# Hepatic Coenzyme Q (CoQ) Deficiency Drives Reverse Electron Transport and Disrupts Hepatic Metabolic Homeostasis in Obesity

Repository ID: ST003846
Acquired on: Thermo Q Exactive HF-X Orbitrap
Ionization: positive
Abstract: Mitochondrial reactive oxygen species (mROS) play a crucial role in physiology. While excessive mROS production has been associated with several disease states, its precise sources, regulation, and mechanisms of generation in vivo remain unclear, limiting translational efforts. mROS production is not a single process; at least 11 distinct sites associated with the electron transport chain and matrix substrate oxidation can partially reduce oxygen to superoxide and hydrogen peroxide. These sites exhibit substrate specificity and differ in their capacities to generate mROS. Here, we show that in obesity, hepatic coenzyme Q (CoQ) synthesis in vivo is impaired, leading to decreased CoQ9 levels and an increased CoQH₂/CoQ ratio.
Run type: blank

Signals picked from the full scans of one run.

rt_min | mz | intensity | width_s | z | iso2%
18.90 | 227.036 | 8.4e4 | 63 | - | -
18.90 | 236.917 | 6.7e4 | 77 | - | -
18.90 | 345.003 | 5.9e4 | 73 | 1 | 30
18.90 | 295.098 | 4.4e4 | 50 | - | -
18.92 | 233.915 | 1.4e6 | 79 | 1 | -
18.92 | 186.009 | 1.1e6 | 94 | - | -
18.92 | 276.940 | 3.3e5 | 65 | 1 | 23
18.92 | 147.092 | 1.9e5 | 155 | 1 | -
18.92 | 124.087 | 8.4e4 | 85 | - | -
18.92 | 162.993 | 6.1e4 | 90 | - | -
18.92 | 194.886 | 5.9e4 | 68 | - | -
18.92 | 222.893 | 4.2e4 | 59 | - | -
18.95 | 265.116 | 6.1e4 | 151 | - | -
18.95 | 242.054 | 5.5e4 | 103 | - | -
18.97 | 256.070 | 1.2e5 | 106 | - | -
18.97 | 142.123 | 5.3e4 | 228 | - | -
19.01 | 181.034 | 9.9e4 | 47 | - | -
19.04 | 177.112 | 3.4e5 | 194 | - | -
19.04 | 179.036 | 2.1e5 | 39 | - | -
19.04 | 326.844 | 9.3e4 | 58 | - | -
19.04 | 343.004 | 6.7e4 | 70 | 1 | -
19.04 | 220.895 | 5.6e4 | 50 | - | -
19.06 | 130.159 | 1.8e5 | 46 | - | -
19.08 | 174.082 | 1.0e5 | 34 | - | -
19.10 | 192.888 | 6.1e4 | 75 | - | -
19.24 | 701.632 | 4.3e4 | 109 | - | -
19.31 | 152.949 | 7.7e4 | 53 | - | -
19.31 | 175.123 | 5.9e4 | 145 | - | -
19.33 | 123.965 | 1.3e5 | 19 | - | -
19.33 | 705.584 | 8.2e4 | 100 | - | -
19.40 | 173.079 | 1.7e6 | 162 | 1 | -
19.40 | 122.082 | 1.7e5 | 27 | - | -
19.40 | 700.629 | 8.6e4 | 105 | - | -
19.42 | 706.587 | 4.3e4 | 97 | 1 | -
19.44 | 151.123 | 1.3e5 | 43 | - | -
19.53 | 130.159 | 4.2e5 | 50 | 1 | -
19.56 | 90.527 | 6.2e4 | 35 | - | -
19.71 | 88.076 | 4.1e5 | 12 | - | -
19.71 | 90.527 | 6.0e4 | 10 | - | -
19.74 | 182.032 | 5.7e4 | 29 | - | -
19.74 | 168.946 | 4.4e4 | 209 | - | -
19.76 | 99.532 | 6.3e4 | 42 | - | -
19.87 | 88.076 | 3.9e5 | 98 | - | -
19.89 | 122.082 | 1.2e5 | 69 | - | -
19.89 | 104.993 | 9.5e4 | 36 | - | -
19.91 | 141.006 | 7.4e4 | 27 | - | -
19.93 | 90.527 | 5.7e4 | 14 | - | -
19.96 | 200.023 | 4.9e4 | 21 | - | -
20.00 | 202.922 | 1.2e5 | 38 | - | -
20.03 | 198.971 | 5.5e4 | 127 | - | -
20.05 | 177.139 | 1.5e5 | 132 | - | -
20.09 | 162.929 | 1.1e5 | 54 | - | -
20.12 | 120.081 | 1.2e5 | 37 | 1 | -
20.30 | 178.123 | 1.4e6 | 20 | 1 | -
20.30 | 139.018 | 1.2e5 | 94 | - | -
20.30 | 200.024 | 1.0e5 | 19 | - | -
20.32 | 196.181 | 6.7e4 | 30 | 1 | -
20.83 | 180.979 | 2.9e5 | 43 | - | -
20.83 | 741.655 | 5.4e4 | 139 | - | -
20.86 | 158.154 | 7.1e4 | 227 | - | -
21.43 | 121.967 | 1.4e5 | 10 | - | -
21.45 | 102.128 | 2.1e5 | 19 | 1 | -
21.45 | 200.997 | 1.0e5 | 54 | - | -
21.50 | 129.103 | 3.4e5 | 14 | 1 | -
21.50 | 164.007 | 1.5e5 | 143 | - | -
21.55 | 90.527 | 8.1e4 | 66 | - | -
21.55 | 170.129 | 6.5e4 | 19 | - | -
21.57 | 74.097 | 3.0e5 | 26 | - | -
21.66 | 121.967 | 1.5e5 | 9 | - | -
21.70 | 138.968 | 2.0e5 | 87 | - | -
21.70 | 100.113 | 1.4e5 | 11 | - | -
21.70 | 157.029 | 7.2e4 | 23 | - | -
21.70 | 203.036 | 5.6e4 | 26 | - | -
21.73 | 198.055 | 4.6e4 | 17 | - | -
21.75 | 297.203 | 5.7e5 | 24 | 1 | -
21.75 | 253.176 | 2.6e5 | 45 | 1 | -
21.75 | 165.051 | 1.7e5 | 42 | - | -
21.75 | 341.229 | 1.6e5 | 21 | 1 | -
21.75 | 271.965 | 9.4e4 | 16 | - | -
21.75 | 303.945 | 7.4e4 | 14 | - | -
21.75 | 180.033 | 4.5e4 | 19 | - | -
21.77 | 179.036 | 3.1e6 | 19 | 1 | 43
21.77 | 267.968 | 4.8e5 | 16 | 1 | 94
21.77 | 305.943 | 6.9e4 | 16 | - | -
21.77 | 120.982 | 6.4e4 | 20 | - | -
21.77 | 138.993 | 5.4e4 | 26 | - | -
21.77 | 358.899 | 4.3e4 | 12 | - | -
21.79 | 164.007 | 2.3e5 | 17 | 1 | -
21.88 | 121.967 | 2.8e5 | 10 | - | -
21.93 | 100.113 | 1.6e5 | 11 | - | -
